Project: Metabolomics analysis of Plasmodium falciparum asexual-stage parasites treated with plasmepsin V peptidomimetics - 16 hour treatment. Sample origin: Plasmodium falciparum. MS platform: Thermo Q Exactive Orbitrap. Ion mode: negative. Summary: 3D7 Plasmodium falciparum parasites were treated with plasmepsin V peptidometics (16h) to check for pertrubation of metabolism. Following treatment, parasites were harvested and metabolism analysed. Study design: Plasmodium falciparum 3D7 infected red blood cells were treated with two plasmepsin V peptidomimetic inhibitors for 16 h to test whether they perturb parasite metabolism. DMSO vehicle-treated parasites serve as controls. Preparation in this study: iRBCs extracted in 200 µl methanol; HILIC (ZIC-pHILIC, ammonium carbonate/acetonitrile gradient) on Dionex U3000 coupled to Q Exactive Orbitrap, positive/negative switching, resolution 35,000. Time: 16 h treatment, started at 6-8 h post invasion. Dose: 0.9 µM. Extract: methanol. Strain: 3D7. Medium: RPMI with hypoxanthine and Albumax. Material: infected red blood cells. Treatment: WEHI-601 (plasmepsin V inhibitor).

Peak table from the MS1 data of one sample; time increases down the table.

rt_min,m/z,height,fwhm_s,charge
6.74,966.012,6.5e4,18,-
6.74,504.859,6.4e4,7,-
6.74,853.753,5.8e4,10,-
6.74,898.210,5.7e4,11,-
6.75,108.996,6.9e4,14,-
6.75,811.763,6.7e4,13,-
6.75,730.786,6.4e4,7,-
6.75,754.419,6.3e4,9,-
6.77,122.958,7.0e4,6,-
6.77,655.291,5.6e4,14,-
6.77,689.454,5.5e4,9,-
6.79,719.765,1.3e5,21,-
6.79,212.075,6.3e4,9,-
6.80,758.776,9.0e4,31,-
6.80,778.578,7.4e4,16,-
6.80,557.842,7.1e4,18,-
6.82,769.772,8.5e4,9,-
6.82,702.793,5.6e4,9,-
6.83,747.788,1.1e5,7,-
6.85,420.877,8.2e4,6,-
6.85,228.888,7.4e4,13,-
6.85,701.516,5.7e4,5,-
6.87,102.990,9.2e4,9,-
6.87,832.511,5.7e4,12,-
6.88,864.730,1.1e5,10,-
6.88,739.262,9.8e4,6,-
6.88,226.164,8.6e4,13,-
6.88,228.913,7.1e4,31,-
6.88,119.050,6.7e4,8,-
6.88,168.067,6.5e4,7,-
6.88,630.834,6.2e4,9,-
6.88,580.815,6.1e4,15,-
6.88,746.756,6.1e4,34,-
6.90,1014.674,3.4e5,171,-
6.90,983.674,1.8e5,73,-
6.90,705.798,1.1e5,25,-
6.90,188.906,8.8e4,11,-
6.90,163.963,5.9e4,8,-
6.90,1120.633,5.5e4,14,-
6.91,838.059,1.2e5,18,-
